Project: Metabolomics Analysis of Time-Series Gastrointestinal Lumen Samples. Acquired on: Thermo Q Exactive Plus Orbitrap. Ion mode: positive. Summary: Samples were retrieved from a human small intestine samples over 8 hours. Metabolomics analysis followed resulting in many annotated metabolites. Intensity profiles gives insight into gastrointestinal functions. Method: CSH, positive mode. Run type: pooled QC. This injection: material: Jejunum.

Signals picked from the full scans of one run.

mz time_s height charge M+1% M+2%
198.178 520 3.1e5 - - -
139.124 521 8.7e5 - - -
214.068 521 2.6e5 - - -
812.658 522 4.2e5 1 59 -
196.167 522 3.9e5 - - -
817.614 523 6.5e5 1 68 23
840.690 523 2.5e5 1 81 -
214.101 524 9.9e5 - - -
214.064 524 1.6e5 - - -
214.075 524 6.1e5 - - -
359.328 525 1.5e5 - - -
422.328 526 1.6e5 - - -
436.329 526 2.1e5 - - -
422.328 531 1.4e5 - - -
773.624 532 4.8e5 1 52 11
436.329 532 1.9e5 - - -
602.862 532 1.8e5 - - -
385.381 532 1.6e5 - - -
159.027 532 1.6e5 - - -
490.872 532 1.4e5 - - -
789.598 533 5.6e5 1 42 -
415.274 533 4.4e5 - - -
209.202 533 1.9e5 - - -
142.004 533 3.9e5 - - -
786.843 533 1.5e5 - - -
214.102 534 1.0e6 - - -
214.071 534 3.1e5 - - -
430.245 534 4.3e5 - - -
214.068 534 1.9e5 - - -
214.065 534 1.7e5 - - -
772.616 534 1.6e5 - - -
214.149 534 7.4e5 - - -
920.315 534 1.7e5 1 70 62
236.169 535 1.5e5 - - -
701.609 535 3.3e5 1 57 -
214.146 536 6.7e5 - - -
142.004 536 3.7e5 - - -
214.113 536 2.1e5 - - -
803.547 537 8.7e5 1 57 -
469.331 537 1.8e5 - - -
214.151 537 5.9e5 1 15 -
198.178 537 3.1e5 - - -
210.059 537 1.5e5 - - -
142.004 538 4.2e5 - - -
138.128 538 1.6e5 - - -
626.351 539 1.7e5 - - -
533.529 541 2.9e5 1 40 -
1054.302 542 3.9e5 1 80 81
218.085 542 1.6e5 - - -
214.958 543 2.0e5 - - -
865.693 543 1.5e5 1 38 -
414.870 543 1.5e5 - - -
214.106 543 4.8e5 - - -
214.031 544 6.8e5 - - -
743.619 544 5.3e5 1 48 36
142.004 544 3.8e5 - - -
214.151 545 5.5e5 - - -
293.249 545 3.9e5 - - -
738.664 545 2.7e5 1 59 -
196.181 545 1.9e5 - - -
198.197 545 1.5e5 - - -
214.102 545 1.1e6 1 11 -
139.124 545 8.4e5 - - -
142.004 545 4.3e5 - - -
352.247 549 1.7e5 - - -
139.124 549 8.0e5 - - -
214.117 550 1.4e5 - - -
151.097 551 2.0e5 - - -
462.875 552 1.4e5 - - -
214.145 553 5.3e5 - - -
416.375 553 1.5e5 - - -
336.252 553 4.3e5 - - -
258.151 554 2.7e5 - - -
214.065 554 1.6e5 - - -
139.124 554 8.5e5 - - -
702.866 554 1.5e5 - - -
524.845 554 1.5e5 - - -
214.102 557 1.1e6 - - -
139.124 557 8.4e5 - - -
210.059 557 1.5e5 - - -
198.197 557 1.4e5 - - -
469.331 557 1.7e5 - - -
214.035 559 7.0e5 - - -
378.299 559 1.8e5 - - -
805.553 559 1.5e5 - - -
214.145 560 5.5e5 - - -
159.027 560 1.6e5 - - -
214.114 561 2.1e5 - - -
196.181 561 1.7e5 - - -
626.351 561 1.5e5 - - -
252.047 562 2.9e5 - - -
198.197 562 1.6e5 - - -
786.842 563 1.5e5 - - -
213.229 564 1.9e5 - - -
214.958 564 1.6e5 - - -
702.866 564 1.5e5 - - -
214.036 564 6.4e5 - - -
214.065 564 1.7e5 - - -
217.106 565 3.1e5 - - -
478.846 565 1.9e5 - - -
334.237 565 2.3e5 - - -
1129.322 565 2.2e5 - - -
214.071 566 2.2e5 - - -
490.872 566 1.5e5 - - -
1128.321 567 2.7e5 - - -
1130.321 567 2.6e5 1 63 43
214.110 567 3.3e5 - - -
196.181 569 1.7e5 - - -
139.124 569 8.9e5 - - -
436.329 569 2.8e5 - - -
729.640 569 1.5e5 - - -
750.634 570 1.5e5 - - -
214.113 570 1.4e5 - - -
214.102 570 1.1e6 - - -
198.181 570 3.1e5 - - -
214.030 571 4.8e5 - - -
910.759 571 1.6e5 - - -
881.725 572 7.5e5 - - -
887.684 572 4.0e5 - - -
950.802 572 3.3e5 - - -
863.695 572 2.3e5 - - -
908.753 572 7.4e5 1 77 -
447.906 573 1.6e5 - - -
907.733 573 1.6e5 - - -
880.722 573 1.2e6 - - -
901.652 573 2.9e5 1 62 -
951.805 573 2.8e5 1 15 -
882.729 573 2.8e5 - - -
864.699 573 2.2e5 - - -
130.162 573 1.6e5 - - -
602.862 573 1.4e5 - - -
773.734 574 3.9e5 - - -
964.815 574 2.4e5 1 70 -
214.117 574 1.7e5 - - -
196.160 574 1.6e5 - - -
841.806 574 5.3e5 1 61 19
770.720 574 1.5e5 - - -
214.033 575 7.8e5 - - -
799.758 575 1.1e6 1 52 17
792.656 575 1.0e6 1 46 18
855.822 575 5.0e5 1 52 -
1166.961 575 3.2e5 1 60 37
224.202 576 2.1e5 - - -
131.163 576 8.0e5 - - -
775.676 576 2.7e5 - - -
321.261 576 1.5e5 - - -
214.065 577 1.6e5 - - -
718.855 578 1.5e5 - - -
761.645 578 2.3e5 1 66 -
711.608 578 1.4e5 1 35 -
198.182 580 3.2e5 - - -
214.065 581 1.7e5 - - -
139.124 582 8.3e5 - - -
708.827 582 1.4e5 - - -
142.004 583 4.2e5 - - -
187.058 583 2.6e5 - - -
823.683 583 2.2e5 1 52 -
196.160 583 1.5e5 - - -
214.145 584 7.0e5 - - -
214.030 584 5.8e5 - - -
200.193 584 1.6e5 - - -
626.351 584 2.0e5 - - -
745.650 584 1.6e5 1 71 -
398.899 585 1.5e5 - - -
214.068 586 2.0e5 - - -
214.116 586 1.9e5 - - -
214.033 587 7.9e5 - - -
139.124 587 7.8e5 - - -
160.015 588 1.8e5 - - -
1202.339 588 2.0e5 1 92 83
198.197 588 1.5e5 - - -
304.262 589 2.0e5 - - -
140.069 589 1.6e5 - - -
159.027 590 1.5e5 - - -
214.145 590 5.8e5 - - -
214.106 590 5.1e5 - - -
214.110 591 3.4e5 - - -
173.079 591 2.8e5 - - -
875.714 592 1.8e5 1 56 -
366.375 592 1.6e5 - - -
666.839 592 1.5e5 - - -
693.561 592 1.4e5 - - -
897.776 594 1.6e5 1 38 -
917.703 594 2.2e5 1 58 -
901.730 594 6.1e5 1 64 20
896.774 595 3.0e5 - - -
381.300 595 1.5e5 - - -
214.116 595 1.8e5 - - -
135.102 597 4.6e5 - - -
214.151 598 5.7e5 - - -
214.035 598 7.5e5 - - -
142.004 599 3.9e5 - - -
626.352 599 1.9e5 - - -
196.181 599 1.7e5 - - -
214.071 600 3.2e5 - - -
196.162 600 1.7e5 - - -
478.846 601 1.9e5 - - -
378.299 601 1.8e5 - - -
237.077 601 2.1e5 - - -
735.550 601 1.9e5 1 48 -
214.031 602 6.5e5 - - -
719.577 602 4.4e5 1 49 -
142.160 603 1.4e5 - - -
214.113 604 1.9e5 - - -
714.625 604 2.1e5 - - -
708.668 604 1.8e5 1 54 -
687.608 605 2.7e5 - - -
713.623 605 2.5e5 - - -
236.169 605 1.7e5 - - -
239.226 606 3.1e5 - - -
799.682 606 1.9e5 - - -
825.698 607 5.0e5 1 55 12
685.535 607 2.3e5 - - -
734.825 607 1.5e5 - - -
196.160 608 1.4e5 - - -
669.561 608 4.8e5 1 51 -
820.742 608 2.5e5 1 71 22
1277.356 608 1.5e5 1 115 79
214.113 608 2.2e5 - - -
214.144 609 4.5e5 - - -
848.770 609 1.6e5 - - -
214.148 609 7.8e5 - - -
666.838 609 1.7e5 - - -
139.124 610 9.1e5 - - -
851.714 610 5.5e5 1 59 26
846.758 610 2.5e5 1 73 -
321.261 610 1.6e5 - - -
490.872 610 1.5e5 - - -
227.956 610 1.5e5 - - -
867.687 610 1.5e5 - - -
214.150 610 6.5e5 - - -
198.197 610 1.5e5 - - -
214.034 611 8.4e5 - - -
198.177 612 3.0e5 - - -
214.958 612 2.1e5 - - -
893.703 613 2.6e5 1 57 19
734.826 613 1.5e5 - - -
877.730 614 9.6e5 1 56 16
214.034 614 8.6e5 - - -
142.004 614 4.2e5 - - -
159.027 614 1.5e5 - - -
901.806 615 1.6e5 - - -
214.060 615 1.5e5 - - -
410.858 615 2.0e5 - - -
921.724 615 1.9e5 - - -
214.030 616 5.3e5 - - -
872.774 616 4.7e5 1 61 32
899.793 616 1.1e6 1 38 -
926.822 616 5.9e5 1 79 28
214.068 616 2.0e5 - - -
906.755 616 1.5e5 - - -
919.719 617 7.8e5 1 67 -
968.869 617 4.1e5 1 71 14
982.884 617 3.7e5 1 73 -
214.101 617 1.1e6 - - -
695.577 617 6.5e5 1 48 8
711.551 617 2.8e5 1 56 -
198.178 618 2.8e5 - - -
196.181 619 1.4e5 - - -
530.863 620 3.1e5 - - -
214.150 621 6.2e5 - - -
702.866 621 1.9e5 - - -
131.163 621 1.0e6 - - -
214.147 621 7.8e5 - - -
214.036 622 4.6e5 - - -
196.160 622 1.7e5 - - -
131.163 622 1.1e6 - - -
490.872 622 1.5e5 - - -
213.229 623 2.1e5 - - -
214.068 624 1.7e5 - - -
214.110 625 3.4e5 - - -
281.268 625 1.8e5 - - -
626.351 625 1.4e5 - - -
139.124 626 8.2e5 - - -
886.788 626 1.5e5 1 36 -
801.698 626 5.1e5 1 48 -
796.742 626 3.1e5 1 72 -
196.181 626 1.9e5 - - -
469.331 626 1.6e5 - - -
602.862 626 1.5e5 - - -
817.671 626 1.5e5 - - -
215.106 626 1.4e5 - - -
142.004 627 4.2e5 - - -
546.834 627 1.7e5 - - -
214.071 627 3.4e5 - - -
214.113 627 2.6e5 - - -
214.144 627 4.3e5 - - -
352.247 627 2.0e5 - - -
711.608 629 6.7e5 1 48 -
422.884 629 3.3e5 - - -
727.581 629 2.1e5 1 58 -
929.762 630 2.7e5 1 51 -
422.328 630 1.5e5 - - -
150.027 630 2.9e5 - - -
697.592 630 2.4e5 1 46 -
196.160 630 1.5e5 - - -
284.911 631 1.4e5 - - -
214.145 631 5.9e5 - - -
673.584 631 3.3e5 - - -
1061.855 631 2.4e5 1 59 -
687.551 632 5.4e5 1 58 19
1320.165 632 3.0e5 1 98 75
822.759 632 2.7e5 1 73 -
167.155 632 1.9e5 - - -
827.713 632 3.6e5 1 60 -
666.621 633 4.7e5 1 45 -
932.867 633 2.9e5 - - -
694.652 633 2.0e5 1 67 -
196.162 633 1.7e5 - - -
214.029 633 3.4e5 - - -
869.703 633 2.3e5 - - -
139.124 634 7.8e5 - - -
918.853 634 3.7e5 1 64 -
848.774 635 9.3e5 1 59 26
369.353 635 4.9e5 1 28 -
933.871 635 1.6e5 - - -
158.035 635 1.4e5 - - -
800.717 636 1.1e6 1 69 16
944.869 636 1.1e6 1 73 22
842.764 636 8.5e5 1 62 -
214.034 636 8.0e5 - - -
895.719 636 5.6e5 1 57 29
385.348 636 4.3e5 1 36 -
793.614 636 4.1e5 1 41 15
367.337 636 3.3e5 1 21 -
779.647 636 3.1e5 - - -
904.827 636 2.8e5 - - -
186.222 636 2.2e5 - - -
958.884 637 8.0e5 1 69 34
856.780 637 5.4e5 1 53 -
198.178 637 3.0e5 - - -
799.696 637 2.8e5 - - -
210.059 637 1.8e5 - - -
927.816 637 4.1e5 - - -
957.872 637 2.5e5 - - -
214.148 638 8.4e5 1 8 -
1297.042 638 1.5e5 - - -
214.030 639 6.4e5 - - -
956.869 639 3.9e5 - - -
214.110 639 3.6e5 - - -
214.958 639 2.1e5 - - -
213.228 639 1.9e5 - - -
196.181 639 1.7e5 - - -
1296.038 640 1.6e5 - - -
692.838 641 2.4e5 - - -
548.469 641 1.5e5 - - -
799.696 642 2.6e5 - - -
842.765 643 8.3e5 1 67 22
801.721 643 6.7e5 1 33 -
856.780 643 4.8e5 1 73 -
214.144 643 3.9e5 - - -
774.691 643 3.1e5 - - -
1167.919 643 2.2e5 1 70 -
369.353 643 1.0e6 1 31 -
214.106 643 5.1e5 - - -
142.004 643 4.1e5 - - -
793.614 643 6.4e5 1 54 22
214.151 643 5.6e5 - - -
725.624 643 3.9e5 1 54 -
556.863 643 2.7e5 - - -
619.509 643 2.0e5 - - -
815.714 644 1.6e5 - - -
854.831 644 1.6e5 - - -
339.347 644 1.5e5 - - -
214.100 645 1.1e6 1 12 -
214.113 645 1.7e5 - - -
196.181 645 1.7e5 - - -
198.197 646 1.5e5 - - -
867.746 647 3.1e5 1 59 -
150.027 647 2.8e5 - - -
258.151 647 2.2e5 - - -
334.237 647 2.0e5 - - -
863.791 647 1.5e5 - - -
430.245 647 3.2e5 - - -
352.247 647 1.9e5 - - -
320.257 648 7.1e5 1 22 -
173.079 648 2.5e5 - - -
140.069 648 1.7e5 - - -
862.788 648 1.6e5 - - -
893.761 648 5.4e5 1 63 -
803.547 648 4.7e5 - - -
888.807 648 3.5e5 1 73 -
378.299 648 1.7e5 - - -
909.734 648 1.5e5 1 74 -
217.106 649 2.8e5 - - -
252.047 649 2.0e5 - - -
760.826 649 1.6e5 - - -
214.106 649 5.0e5 - - -
218.921 649 2.8e5 - - -
214.113 649 2.1e5 - - -
220.052 649 1.5e5 - - -
177.022 649 1.4e5 - - -
125.108 650 6.9e5 - - -
804.550 650 3.3e5 1 16 -
196.162 650 1.6e5 - - -
734.826 650 1.4e5 - - -
139.124 650 9.4e5 - - -
142.004 650 4.4e5 - - -
214.037 650 3.4e5 - - -
304.262 650 1.5e5 - - -
